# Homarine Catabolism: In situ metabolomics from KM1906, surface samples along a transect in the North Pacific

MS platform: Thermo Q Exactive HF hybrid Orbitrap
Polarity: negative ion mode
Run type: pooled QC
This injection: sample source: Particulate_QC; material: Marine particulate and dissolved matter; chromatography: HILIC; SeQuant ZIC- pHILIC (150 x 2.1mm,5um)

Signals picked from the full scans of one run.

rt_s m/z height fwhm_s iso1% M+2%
287 61.017 3.2e5 4 - -
287 72.016 2.1e5 40 - -
287 65.997 1.4e5 12 - -
288 107.035 3.5e5 9 - -
288 141.000 2.7e5 35 - -
288 91.029 2.2e5 9 - -
288 132.056 2.2e5 6 - -
288 82.029 1.3e5 9 - -
289 93.000 2.7e5 17 - -
289 135.097 1.5e5 31 - -
289 169.098 1.1e5 27 - -
289 215.082 5.7e4 18 - -
289 94.962 4.6e4 17 - -
290 180.090 2.3e5 27 - -
290 114.935 2.1e5 17 - -
290 244.130 1.4e5 30 - -
290 94.029 6.6e4 14 - -
291 313.931 2.3e5 128 - -
291 128.034 7.2e4 36 - -
292 178.081 2.0e5 38 - -
292 197.042 1.3e5 12 - -
292 87.008 8.0e4 21 - -
292 283.630 6.7e4 67 - -
293 180.094 4.3e5 35 16 -
294 211.912 3.1e5 7 - -
294 61.017 2.4e5 7 - -
294 65.013 8.7e4 9 - -
294 68.013 8.6e4 9 - -
294 94.931 7.6e4 6 - -
294 129.060 5.6e4 8 - -
294 212.239 1.4e5 9 - -
294 203.103 7.4e4 28 - -
296 171.102 8.8e4 17 - -
296 165.018 6.8e4 7 - -
298 166.017 8.1e4 22 - -
298 111.019 5.4e4 10 - -
299 182.049 8.4e4 20 - -
299 81.045 7.3e4 10 - -
299 135.035 6.9e4 28 - -
299 211.067 6.4e4 13 - -
